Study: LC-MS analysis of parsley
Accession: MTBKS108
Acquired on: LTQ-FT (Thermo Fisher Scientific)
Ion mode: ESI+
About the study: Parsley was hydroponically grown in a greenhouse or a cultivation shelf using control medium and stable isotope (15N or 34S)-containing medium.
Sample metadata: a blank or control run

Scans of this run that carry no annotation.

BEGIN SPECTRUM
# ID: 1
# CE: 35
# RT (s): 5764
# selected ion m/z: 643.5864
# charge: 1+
(627.6415,59)
(626.9255,45)
(626.1918,100)
(625.5411,33)
(618.5042,9)
(612.1102,13)
(609.1655,15)
(608.2118,15)
(600.0624,13)
(599.4100,17)
(598.4828,27)
(595.4958,10)
(580.3388,15)
(567.3649,28)
(550.0859,17)
(544.3889,13)
(539.2839,9)
(526.6186,11)
(522.9328,17)
(513.1342,9)
(509.5417,16)
(491.5860,16)
(489.5919,9)
(459.2799,58)
(447.4146,22)
(395.6517,11)
(391.2576,12)
(388.1114,14)
(373.1714,14)
(371.1198,10)
(340.3253,10)
(335.6751,10)
(333.1863,17)
(331.2178,16)
(273.3199,13)
(269.0649,11)
END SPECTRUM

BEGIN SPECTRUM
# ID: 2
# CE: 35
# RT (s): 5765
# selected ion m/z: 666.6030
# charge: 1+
(651.5974,35)
(650.5576,100)
(649.6688,21)
(641.6492,9)
(640.7695,6)
(632.6959,6)
(630.1936,4)
(627.2407,8)
(624.5328,6)
(623.5759,45)
(622.2775,13)
(611.2701,7)
(610.3758,4)
(608.7015,5)
(605.3150,4)
(595.9518,7)
(581.7984,8)
(573.1140,9)
(569.3817,6)
(568.3101,6)
(565.6710,7)
(552.5903,13)
(541.6878,5)
(510.5399,4)
(493.3019,5)
(469.5701,12)
(452.4210,9)
(443.4434,4)
(440.2549,14)
(415.4534,15)
(403.1184,5)
(387.3423,6)
(371.0510,4)
(342.2001,5)
(287.0872,11)
(205.2186,7)
END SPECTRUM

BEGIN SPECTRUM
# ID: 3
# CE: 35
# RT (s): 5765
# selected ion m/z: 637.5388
(620.4258,12)
(619.4305,100)
(618.6574,35)
(600.7176,10)
(594.3692,3)
(592.9626,5)
(591.8394,3)
(591.0829,4)
(581.3785,3)
(580.7697,4)
(577.7404,13)
(576.5390,3)
(565.4243,4)
(563.6290,3)
(555.4224,3)
(549.5668,3)
(547.8165,3)
(535.3998,6)
(494.6735,4)
(492.5801,3)
(491.3307,3)
(473.2294,3)
(469.4938,3)
(392.9716,3)
(389.3843,7)
(387.2787,43)
(385.1222,9)
(369.6760,4)
(369.0038,10)
(336.8063,4)
(331.2206,4)
(305.2320,3)
(251.1444,3)
(219.0307,5)
(205.0257,5)
(186.9720,4)
END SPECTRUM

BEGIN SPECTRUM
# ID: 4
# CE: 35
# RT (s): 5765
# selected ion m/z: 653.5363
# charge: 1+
(637.3679,4)
(636.6636,43)
(635.6218,100)
(600.6002,2)
(599.6092,5)
(443.4503,2)
(404.4008,2)
(403.4700,7)
(402.3112,2)
(401.2990,5)
(389.3868,3)
(388.2302,3)
(387.2059,6)
(383.4500,3)
(371.3649,2)
(323.3371,4)
END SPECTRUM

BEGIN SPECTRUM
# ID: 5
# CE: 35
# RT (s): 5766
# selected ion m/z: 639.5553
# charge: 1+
(623.4918,3)
(622.5097,45)
(621.5936,65)
(612.5961,4)
(611.5717,15)
(604.6353,5)
(599.5329,3)
(595.3821,3)
(594.5081,4)
(451.4271,3)
(430.3072,4)
(408.0176,14)
(406.9116,57)
(406.1390,10)
(404.7174,2)
(390.2380,31)
(389.3364,100)
(388.1996,13)
(387.2128,49)
(375.4005,2)
(373.3351,4)
(372.2679,6)
(371.3398,21)
(370.4299,7)
(369.2705,9)
(359.3859,2)
(331.3889,3)
(319.2450,4)
(303.2885,3)
(289.2222,3)
(282.2303,3)
(247.1392,3)
(233.0568,3)
(218.9557,4)
(205.0234,10)
(186.9473,4)
END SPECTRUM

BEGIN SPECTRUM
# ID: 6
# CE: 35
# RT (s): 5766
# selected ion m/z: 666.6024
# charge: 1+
(651.3594,14)
(650.4665,100)
(643.2470,4)
(636.9412,5)
(632.8718,6)
(632.1143,4)
(626.9200,5)
(623.6440,23)
(622.8032,10)
(610.6518,5)
(607.5759,6)
(605.5865,10)
(602.4010,5)
(579.3941,6)
(578.4564,5)
(575.6890,4)
(557.6451,6)
(530.4310,5)
(523.4355,10)
(510.6548,11)
(459.5319,5)
(457.5145,4)
(440.4294,5)
(439.4150,6)
(431.2598,4)
(417.2718,4)
(416.3801,9)
(415.6985,5)
(406.3834,5)
(388.7042,6)
(385.4058,5)
(370.7903,5)
(348.1814,5)
(329.0604,9)
(324.2449,4)
(268.0839,5)
END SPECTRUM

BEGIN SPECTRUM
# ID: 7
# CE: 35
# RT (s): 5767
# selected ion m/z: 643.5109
(633.8056,7)
(626.4725,25)
(625.4981,95)
(624.6194,100)
(614.6319,10)
(610.9316,14)
(607.5497,21)
(606.3573,9)
(599.2289,13)
(597.8295,13)
(596.6219,22)
(585.4858,7)
(583.4312,7)
(576.1047,9)
(558.6830,7)
(548.9630,16)
(509.4391,11)
(451.2870,11)
(435.3407,9)
(433.9301,8)
(433.2596,13)
(411.5007,8)
(409.3291,18)
(408.2459,8)
(394.1256,15)
(391.7133,22)
(390.6988,17)
(389.4525,29)
(388.7656,13)
(374.9294,7)
(373.3187,9)
(312.9598,11)
(312.3494,15)
(254.0693,7)
(220.9879,10)
(207.0519,12)
END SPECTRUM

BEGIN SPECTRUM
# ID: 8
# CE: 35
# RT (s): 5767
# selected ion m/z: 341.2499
(325.1744,5)
(323.2026,100)
(305.2352,4)
(297.3675,2)
(295.1235,4)
(251.3087,5)
(247.2793,7)
(245.1197,3)
(243.1350,2)
(233.2170,2)
(211.1453,2)
(186.9802,3)
(183.1728,3)
(173.0771,8)
(168.9786,4)
(163.0933,3)
(158.9975,5)
(157.1127,2)
(149.1671,2)
(143.0574,6)
(135.1740,5)
(131.0953,3)
(121.0583,4)
(106.9957,3)
END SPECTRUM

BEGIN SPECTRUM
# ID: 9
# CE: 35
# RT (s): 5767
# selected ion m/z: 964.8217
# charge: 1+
(950.1233,65)
(948.1675,74)
(947.3405,73)
(929.3200,17)
(925.2379,17)
(922.9556,27)
(905.6876,18)
(898.5568,14)
(867.0677,11)
(835.7527,10)
(758.2136,16)
(751.5307,10)
(739.5076,20)
(737.6444,14)
(711.7520,27)
(707.2846,11)
(701.8436,22)
(699.6551,21)
(698.6641,23)
(697.7148,100)
(697.0340,15)
(695.7883,22)
(693.4820,11)
(686.9151,16)
(684.8046,41)
(683.5084,45)
(681.5814,11)
(641.8398,25)
(625.5579,20)
(583.7167,12)
(515.4223,22)
(442.1099,12)
(432.1413,12)
(394.2336,9)
(373.3751,10)
(309.0894,13)
END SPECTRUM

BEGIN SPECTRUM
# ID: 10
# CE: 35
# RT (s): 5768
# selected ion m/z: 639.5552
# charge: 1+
(623.3043,11)
(622.5737,49)
(621.6030,77)
(613.1260,3)
(612.5236,5)
(611.6124,29)
(513.2831,3)
(430.2979,7)
(411.4724,3)
(408.0365,17)
(406.9986,59)
(406.3547,25)
(405.0278,6)
(404.3529,3)
(391.0968,3)
(390.3026,22)
(389.3016,100)
(388.3112,18)
(387.2440,59)
(373.3438,6)
(372.3629,5)
(371.2583,19)
(369.3475,17)
(319.1800,3)
(317.2258,3)
(313.2366,6)
(305.1368,3)
(271.1483,3)
(249.2545,4)
(233.0927,3)
(219.1592,6)
(205.0623,16)
(201.0224,3)
(191.0347,5)
(189.2114,3)
(186.9999,3)
END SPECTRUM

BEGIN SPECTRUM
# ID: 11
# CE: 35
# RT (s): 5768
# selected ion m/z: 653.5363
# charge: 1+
(635.6292,100)
(634.5146,6)
(621.4142,2)
(599.7281,4)
(471.4060,3)
(443.5049,5)
(403.4105,8)
(401.3204,5)
(387.2943,5)
(383.2885,2)
(323.2953,3)
END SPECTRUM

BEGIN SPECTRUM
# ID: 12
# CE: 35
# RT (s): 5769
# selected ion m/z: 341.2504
(325.0866,4)
(323.2901,100)
(305.2711,5)
(295.2836,6)
(251.2687,4)
(247.2885,7)
(233.1520,4)
(227.8928,2)
(211.0738,4)
(186.9675,2)
(173.0835,4)
(169.1009,5)
(159.0191,2)
(157.0497,3)
(151.0459,2)
(149.1284,2)
(143.0253,4)
(135.0098,3)
(121.0393,4)
(109.0027,4)
END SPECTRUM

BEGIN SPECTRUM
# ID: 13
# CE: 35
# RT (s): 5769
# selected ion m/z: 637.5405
(621.6389,5)
(620.4042,12)
(619.5178,100)
(618.5176,39)
(605.8126,9)
(604.9406,6)
(601.3146,9)
(596.0121,14)
(593.8325,5)
(593.0746,7)
(591.8719,8)
(590.7562,10)
(581.3528,7)
(579.2905,5)
(577.4166,7)
(574.7100,7)
(549.5012,6)
(524.6087,5)
(472.9374,6)
(469.3109,5)
(455.3868,8)
(451.5375,5)
(449.4788,8)
(407.2157,11)
(404.9025,11)
(389.2834,4)
(387.2711,56)
(385.2326,19)
(383.1762,6)
(359.2804,5)
(345.3148,9)
(309.0791,8)
(277.3291,7)
(219.1853,12)
(205.0385,5)
(187.2046,7)
END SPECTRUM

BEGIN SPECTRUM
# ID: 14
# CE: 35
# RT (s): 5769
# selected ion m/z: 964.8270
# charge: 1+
(949.9158,100)
(949.3026,19)
(947.7824,49)
(946.8923,57)
(937.8725,16)
(933.2873,12)
(929.9926,12)
(919.5283,12)
(917.9310,9)
(905.8244,13)
(880.2964,12)
(877.8961,17)
(847.4902,9)
(825.5515,13)
(810.7313,9)
(739.9733,32)
(737.4559,11)
(711.6605,28)
(701.4353,11)
(699.7783,10)
(697.5596,97)
(684.7995,9)
(683.6987,28)
(657.5547,7)
(633.5981,11)
(576.8041,9)
(543.6194,10)
(476.4277,8)
(467.2223,31)
(450.4213,8)
(449.1171,17)
(447.2843,9)
(431.0186,11)
(400.3914,9)
(341.4140,24)
(309.3602,21)
END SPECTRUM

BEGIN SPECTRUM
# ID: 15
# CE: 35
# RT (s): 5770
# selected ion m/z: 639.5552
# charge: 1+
(623.4606,8)
(622.5087,42)
(621.5192,66)
(612.5422,7)
(611.5662,21)
(603.6069,3)
(595.7187,4)
(594.4483,9)
(565.7440,3)
(563.4150,3)
(554.4814,3)
(553.4887,5)
(430.0148,6)
(408.2838,13)
(406.7619,68)
(405.0100,7)
(404.2365,4)
(391.1817,4)
(390.3057,22)
(389.2464,100)
(387.1947,46)
(372.2802,6)
(371.4021,20)
(369.2990,12)
(341.0557,3)
(331.1335,4)
(305.0508,2)
(283.1570,3)
(282.3181,3)
(249.3028,7)
(233.1375,5)
(219.0309,7)
(205.1152,15)
(202.9940,3)
(201.0996,3)
(190.9940,4)
END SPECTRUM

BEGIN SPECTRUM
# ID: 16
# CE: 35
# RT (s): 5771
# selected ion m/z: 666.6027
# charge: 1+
(650.2939,23)
(649.4406,100)
(640.0816,4)
(639.2248,3)
(636.7358,3)
(631.6667,7)
(625.6475,4)
(622.7957,8)
(621.6761,13)
(609.3491,4)
(608.2278,3)
(607.1537,4)
(605.7664,6)
(595.6282,4)
(581.9651,3)
(577.3892,7)
(521.4963,3)
(487.7350,6)
(469.4390,5)
(465.5312,6)
(439.5401,9)
(435.5082,5)
(429.3577,4)
(421.0613,4)
(417.4088,9)
(415.4604,11)
(407.0903,4)
(398.8735,6)
(391.3043,3)
(389.3930,9)
(369.4053,6)
(311.3537,11)
(257.0554,3)
(236.3007,5)
(221.0307,6)
(209.2091,4)
END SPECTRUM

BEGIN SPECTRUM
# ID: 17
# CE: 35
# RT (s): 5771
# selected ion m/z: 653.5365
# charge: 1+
(636.4832,2)
(635.5965,100)
(634.5031,8)
(617.3199,2)
(606.8730,2)
(599.5836,5)
(471.2792,3)
(443.5318,5)
(439.4618,3)
(403.2621,8)
(401.2994,2)
(387.1987,5)
(384.4479,3)
(383.2974,3)
(373.2310,2)
(371.3602,2)
(355.3154,2)
(323.3406,3)
END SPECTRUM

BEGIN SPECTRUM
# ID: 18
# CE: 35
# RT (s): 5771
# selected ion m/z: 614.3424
(598.3539,6)
(597.3712,97)
(596.3792,100)
(595.4280,64)
(584.2971,14)
(583.4590,9)
(578.0502,8)
(572.8002,10)
(569.8416,15)
(568.4168,14)
(567.6127,55)
(555.4527,22)
(553.7641,14)
(550.7465,7)
(533.4951,7)
(525.7419,11)
(519.5122,6)
(510.9913,7)
(503.9587,18)
(497.8971,7)
(484.1702,7)
(483.5386,6)
(479.3326,6)
(463.1973,6)
(447.6892,9)
(441.4064,17)
(419.2263,17)
(415.4601,15)
(411.2318,8)
(398.1698,8)
(383.2920,8)
(369.0436,7)
(367.3127,8)
(315.1322,6)
(235.2873,8)
(228.1887,7)
END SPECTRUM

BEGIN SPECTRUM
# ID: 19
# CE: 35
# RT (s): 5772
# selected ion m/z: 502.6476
(485.3990,100)
(483.2915,4)
(471.3607,8)
(467.5670,8)
(466.5560,8)
(462.2956,4)
(461.5177,4)
(460.4440,4)
(458.3914,8)
(457.1988,5)
(456.2419,4)
(453.3438,11)
(449.4349,3)
(447.3167,6)
(445.3679,9)
(444.3963,4)
(442.1846,7)
(441.2207,3)
(429.1472,5)
(423.1403,3)
(421.4899,7)
(417.4901,3)
(415.3376,4)
(410.4008,4)
(408.8398,3)
(399.2352,3)
(392.0198,5)
(379.2409,5)
(359.3214,5)
(355.2603,4)
(331.2401,3)
(317.8479,3)
(310.1790,3)
(302.0902,4)
(281.1265,5)
(192.9965,4)
END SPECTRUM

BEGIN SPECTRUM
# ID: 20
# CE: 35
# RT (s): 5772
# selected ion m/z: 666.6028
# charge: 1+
(650.5179,9)
(649.5602,100)
(648.5276,6)
(631.6714,6)
(625.9728,5)
(622.7639,8)
(621.6804,21)
(611.4729,6)
(605.5184,5)
(567.4145,6)
(555.0515,7)
(523.6700,5)
(521.4518,7)
(517.3657,6)
(509.2607,5)
(495.4583,4)
(480.3290,6)
(470.5457,5)
(469.5696,5)
(443.3403,5)
(439.3600,13)
(423.3104,4)
(417.4474,16)
(415.4499,15)
(410.3173,5)
(409.2307,6)
(406.3516,7)
(395.1652,6)
(385.4108,5)
(373.4113,6)
(337.3760,5)
(313.2900,5)
(311.3431,7)
(293.2414,9)
(253.0376,5)
(219.1264,5)
END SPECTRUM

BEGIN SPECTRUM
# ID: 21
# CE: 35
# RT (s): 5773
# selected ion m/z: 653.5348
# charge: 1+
(636.3507,4)
(635.7011,100)
(635.0377,28)
(621.5067,2)
(611.8424,2)
(607.6773,3)
(599.5991,3)
(443.3726,5)
(407.0216,3)
(403.3259,9)
(401.2999,3)
(389.3936,3)
(387.3026,6)
(383.3599,3)
(327.1001,2)
(323.3233,3)
END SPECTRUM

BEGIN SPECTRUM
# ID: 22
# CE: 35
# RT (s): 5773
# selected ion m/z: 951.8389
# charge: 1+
(935.8816,100)
(933.5246,2)
(929.8128,4)
(915.6263,2)
(702.1949,2)
(701.3620,5)
(697.7918,27)
(697.1605,3)
(685.3511,3)
(683.8615,2)
(683.1099,2)
(670.5671,3)
(449.2729,2)
(431.1807,9)
END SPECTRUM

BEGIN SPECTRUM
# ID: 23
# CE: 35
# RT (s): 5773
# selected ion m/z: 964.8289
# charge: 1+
(957.4229,6)
(950.7571,7)
(949.9102,100)
(948.9321,22)
(947.8083,64)
(946.9271,56)
(946.1932,20)
(928.8181,11)
(921.7003,6)
(911.7145,12)
(906.0401,7)
(901.3561,17)
(889.7974,6)
(847.7479,9)
(835.3031,5)
(804.0212,8)
(784.6870,7)
(755.7380,6)
(747.5143,10)
(746.2269,7)
(712.8607,8)
(711.9301,26)
(699.7684,6)
(698.6588,8)
(697.7159,90)
(695.9361,11)
(684.1758,23)
(683.4346,32)
(625.6934,13)
(623.5983,7)
(502.7619,12)
(430.8373,13)
(427.7059,6)
(386.2695,8)
(324.1575,7)
(309.2792,9)
END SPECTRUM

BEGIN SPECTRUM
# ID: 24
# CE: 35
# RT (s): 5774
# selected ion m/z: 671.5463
(653.4771,100)
(652.4908,24)
(640.0223,4)
(635.3717,12)
(627.8002,9)
(626.7932,3)
(625.7668,14)
(624.9498,10)
(610.8657,4)
(607.6774,4)
(604.6504,3)
(594.3660,5)
(583.9370,5)
(568.7293,4)
(567.3881,10)
(554.4995,4)
(529.5797,4)
(512.7026,4)
(495.6050,3)
(488.4308,5)
(484.4165,5)
(483.1049,8)
(453.5466,3)
(439.4078,3)
(419.1627,3)
(413.0013,5)
(403.0962,4)
(401.2903,5)
(381.2629,6)
(378.3241,4)
(371.3444,4)
(363.3409,3)
(351.2288,4)
(341.3994,4)
(333.2906,4)
(265.1862,7)
END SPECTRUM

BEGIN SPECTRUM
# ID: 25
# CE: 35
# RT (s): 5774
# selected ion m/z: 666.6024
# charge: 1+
(651.2051,9)
(649.6617,24)
(648.6542,100)
(647.9657,8)
(644.5124,8)
(642.5614,5)
(634.9545,6)
(621.3995,8)
(620.4711,18)
(619.2191,9)
(617.0652,12)
(614.1003,9)
(610.5569,13)
(604.8557,5)
(595.2974,12)
(591.4367,5)
(579.8475,9)
(572.3750,13)
(567.4724,5)
(562.6530,13)
(540.4734,5)
(534.5520,9)
(488.4547,5)
(480.3870,5)
(459.0846,6)
(453.5203,7)
(436.1307,6)
(416.3013,8)
(384.9933,7)
(379.2371,10)
(368.0977,7)
(313.1284,11)
(311.3550,5)
(271.0950,9)
(217.9821,6)
(195.1818,8)
END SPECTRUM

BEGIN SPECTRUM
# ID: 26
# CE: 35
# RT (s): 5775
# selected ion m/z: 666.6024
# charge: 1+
(650.7552,15)
(649.6721,100)
(648.9136,31)
(639.5517,8)
(631.9196,6)
(631.2877,8)
(626.3363,4)
(625.3375,15)
(624.3115,7)
(622.3995,5)
(621.6057,8)
(620.8890,6)
(617.4420,5)
(609.5733,7)
(607.3019,4)
(579.3790,6)
(565.6209,6)
(554.6700,10)
(550.3691,6)
(549.2247,5)
(495.3611,7)
(488.2929,4)
(467.3250,5)
(451.4811,4)
(445.5243,4)
(439.3127,17)
(435.1439,4)
(419.4311,5)
(417.3149,10)
(415.1404,8)
(399.3030,9)
(389.4746,5)
(386.2607,5)
(381.3189,4)
(340.1406,4)
(336.7365,6)
END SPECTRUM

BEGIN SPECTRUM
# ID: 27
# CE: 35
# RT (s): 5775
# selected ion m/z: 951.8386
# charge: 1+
(935.9984,100)
(935.0759,19)
(933.5588,7)
(932.9321,3)
(909.9218,2)
(908.3534,2)
(905.1599,2)
(751.4360,2)
(698.8505,4)
(697.7349,45)
(685.5339,4)
(683.0098,3)
(681.2288,4)
(465.5026,4)
(449.1691,2)
(433.3754,3)
(431.2411,14)
END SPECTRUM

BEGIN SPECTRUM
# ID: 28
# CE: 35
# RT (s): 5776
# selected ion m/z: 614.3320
(597.4404,79)
(596.5104,56)
(595.6249,100)
(582.4431,12)
(577.9594,9)
(572.4767,11)
(568.7568,19)
(567.6075,51)
(565.5580,13)
(564.4619,6)
(555.4131,7)
(554.3923,8)
(553.5615,11)
(544.1579,8)
(525.2178,11)
(521.2393,10)
(509.4754,13)
(489.3762,6)
(483.3248,7)
(465.0540,9)
(415.4076,22)
(411.2150,11)
(410.2465,7)
(371.1603,9)
(361.4120,6)
(349.2440,9)
(345.3802,7)
(342.3060,8)
(325.3611,9)
(319.2276,7)
(314.9720,7)
(307.2448,8)
(294.1739,8)
(283.3133,9)
(265.2065,8)
(183.2013,6)
END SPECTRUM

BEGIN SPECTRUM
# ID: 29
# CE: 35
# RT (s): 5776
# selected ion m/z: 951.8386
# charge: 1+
(936.9621,46)
(935.8360,100)
(935.2332,6)
(934.2602,4)
(701.4617,9)
(698.6918,12)
(697.5825,30)
(683.4611,4)
(670.0079,2)
(451.0811,3)
(449.2365,4)
(433.2100,3)
(432.1840,2)
(431.1507,14)
END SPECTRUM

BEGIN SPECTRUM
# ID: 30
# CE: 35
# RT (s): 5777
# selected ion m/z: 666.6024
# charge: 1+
(659.6523,6)
(649.5213,40)
(648.4548,100)
(647.7238,11)
(646.5030,7)
(634.1631,5)
(630.5447,10)
(625.0942,6)
(621.3884,9)
(620.4465,12)
(617.5930,9)
(610.4014,10)
(609.4518,6)
(606.6765,12)
(604.0994,6)
(603.2219,7)
(598.9803,5)
(585.6806,6)
(553.1329,8)
(536.2762,13)
(523.2178,11)
(495.5341,6)
(479.4172,12)
(466.7412,6)
(452.9423,5)
(451.1866,9)
(415.1844,9)
(413.4437,6)
(398.1788,11)
(382.7438,6)
(374.3920,6)
(371.2960,5)
(335.4153,6)
(320.3725,6)
(286.2510,7)
(193.0034,6)
END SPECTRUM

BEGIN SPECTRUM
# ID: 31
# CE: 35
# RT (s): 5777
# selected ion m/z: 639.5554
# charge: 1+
(622.3346,14)
(621.5577,100)
(620.8310,39)
(611.5996,16)
(610.5692,3)
(593.4510,3)
(579.3073,5)
(553.5460,3)
(539.4656,2)
(534.3955,3)
(513.4645,3)
(487.2310,2)
(428.7658,2)
(407.1724,37)
(405.2905,5)
(393.3610,2)
(391.2267,5)
(389.3453,88)
(387.3161,35)
(371.3854,17)
(369.2412,13)
(361.1727,2)
(359.2859,4)
(345.1050,6)
(319.3233,3)
(313.0258,7)
(303.3099,3)
(290.8989,5)
(261.0547,3)
(255.2961,4)
(247.2089,4)
(232.9731,3)
(219.0351,10)
(215.0340,2)
(205.0686,6)
(190.9662,3)
END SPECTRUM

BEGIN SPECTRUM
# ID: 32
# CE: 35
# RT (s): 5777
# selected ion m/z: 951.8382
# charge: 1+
(935.9412,100)
(934.8290,8)
(933.4619,3)
(701.2927,2)
(698.4945,2)
(697.6245,34)
(683.6126,2)
(682.9483,2)
(585.7197,2)
(447.1384,2)
(433.1588,2)
(431.3099,11)
END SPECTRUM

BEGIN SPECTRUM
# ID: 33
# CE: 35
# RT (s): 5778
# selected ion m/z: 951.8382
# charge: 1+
(936.8584,31)
(935.8870,100)
(935.2824,7)
(701.6193,7)
(698.7619,6)
(697.6424,33)
(683.4250,7)
(681.6308,4)
(449.2635,3)
(433.0761,4)
(432.1739,3)
(431.1768,12)
END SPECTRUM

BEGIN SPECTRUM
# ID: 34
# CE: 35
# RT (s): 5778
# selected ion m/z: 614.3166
(597.4982,30)
(596.5892,100)
(595.6749,81)
(579.4780,10)
(578.6768,12)
(573.3961,9)
(569.3560,7)
(568.6097,20)
(567.7435,45)
(565.5851,8)
(563.5986,9)
(556.8570,12)
(554.7457,28)
(553.4536,25)
(551.4037,19)
(547.5012,12)
(526.3382,8)
(525.6385,8)
(513.3688,15)
(509.4349,17)
(501.5002,8)
(497.5206,10)
(469.6698,11)
(446.5467,11)
(437.5326,7)
(415.3347,34)
(411.2214,21)
(385.4346,7)
(374.2880,9)
(365.2325,8)
(360.7811,7)
(337.0754,11)
(289.0792,9)
(283.1830,10)
(265.1953,7)
(221.0201,12)
END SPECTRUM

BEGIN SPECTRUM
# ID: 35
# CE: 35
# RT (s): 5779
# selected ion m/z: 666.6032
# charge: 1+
(650.3438,12)
(649.4977,45)
(648.6941,100)
(647.8789,17)
(638.7061,6)
(632.2889,6)
(631.6451,7)
(623.2282,10)
(621.5355,29)
(619.7145,8)
(617.2532,12)
(610.2476,12)
(608.4940,8)
(605.0950,10)
(597.4039,8)
(590.3770,13)
(581.4521,10)
(571.9462,11)
(568.4083,9)
(548.5845,8)
(547.6535,6)
(546.7653,10)
(533.5264,18)
(528.5728,7)
(509.7692,7)
(490.5009,7)
(471.3085,11)
(470.6706,9)
(401.9734,7)
(399.0345,9)
(378.4364,13)
(342.1659,8)
(338.1473,7)
(309.3129,22)
(302.2663,7)
(291.2512,9)
END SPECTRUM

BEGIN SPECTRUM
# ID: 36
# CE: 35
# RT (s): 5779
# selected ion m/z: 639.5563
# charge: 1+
(622.3864,12)
(621.5771,97)
(620.7388,28)
(611.5360,23)
(603.4970,4)
(602.4894,3)
(593.5957,4)
(579.5010,5)
(553.5352,3)
(451.3081,3)
(443.4158,3)
(425.1670,3)
(407.0361,52)
(406.4121,25)
(405.2439,3)
(404.3447,4)
(389.4041,100)
(388.3994,12)
(387.2921,39)
(371.2816,17)
(369.3002,14)
(359.2259,3)
(345.1543,3)
(331.2875,3)
(317.1429,4)
(313.2557,7)
(303.0760,5)
(301.0594,3)
(291.2947,3)
(233.0285,4)
(219.0711,5)
(205.1351,6)
(201.0292,3)
(191.2053,5)
(189.0587,3)
(187.0444,4)
END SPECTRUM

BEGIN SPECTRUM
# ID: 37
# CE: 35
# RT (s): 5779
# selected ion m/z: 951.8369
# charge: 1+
(936.9588,43)
(935.8865,100)
(934.9360,7)
(701.5093,13)
(698.5644,10)
(697.6401,44)
(684.1937,4)
(683.2719,5)
(681.5897,2)
(669.4664,2)
(641.3992,3)
(449.2610,3)
(433.2137,2)
(432.2874,3)
(431.1849,10)
END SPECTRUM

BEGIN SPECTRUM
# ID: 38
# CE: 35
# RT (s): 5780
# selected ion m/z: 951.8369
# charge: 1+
(937.8487,27)
(936.8421,100)
(935.4191,8)
(934.3957,2)
(702.3015,4)
(701.3980,3)
(699.6381,4)
(698.7382,18)
(697.6317,8)
(686.5939,3)
(671.6010,2)
(502.5545,2)
(432.2601,6)
(431.1022,3)
END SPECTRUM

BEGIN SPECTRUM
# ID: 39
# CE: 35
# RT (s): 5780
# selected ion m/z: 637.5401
(620.5707,4)
(619.7562,53)
(619.1284,100)
(601.9207,6)
(601.1143,8)
(597.4876,4)
(588.8372,6)
(579.6386,6)
(577.6716,10)
(573.4250,4)
(565.3806,5)
(563.5899,9)
(561.6295,5)
(493.3515,5)
(469.4178,4)
(455.4509,5)
(452.5420,6)
(423.3844,6)
(419.7181,4)
(407.0418,11)
(393.3212,6)
(389.3220,7)
(387.1513,50)
(385.3138,21)
(369.1823,13)
(367.3840,5)
(360.3104,5)
(356.3320,5)
(345.0057,5)
(340.3560,4)
(327.3120,4)
(311.3438,5)
(309.7273,13)
(219.1622,9)
(205.1521,8)
(187.1772,8)
END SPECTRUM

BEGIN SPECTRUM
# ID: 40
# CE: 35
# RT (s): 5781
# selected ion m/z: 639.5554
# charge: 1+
(622.4576,11)
(621.5633,100)
(620.7819,30)
(611.6467,16)
(593.3377,3)
(581.3231,2)
(579.4719,2)
(565.5604,2)
(553.3006,3)
(467.4038,3)
(425.3538,3)
(406.8369,67)
(405.6748,3)
(404.7587,5)
(390.1494,2)
(389.3231,97)
(388.3965,12)
(387.1761,53)
(373.2559,2)
(371.1429,16)
(369.2897,16)
(359.1402,4)
(344.8842,3)
(343.2766,2)
(331.2341,3)
(327.1453,2)
(320.2540,3)
(313.1877,7)
(305.2886,3)
(275.1271,3)
(253.2303,3)
(249.1723,4)
(205.0792,7)
(203.0934,3)
(201.0627,2)
(190.9626,4)
END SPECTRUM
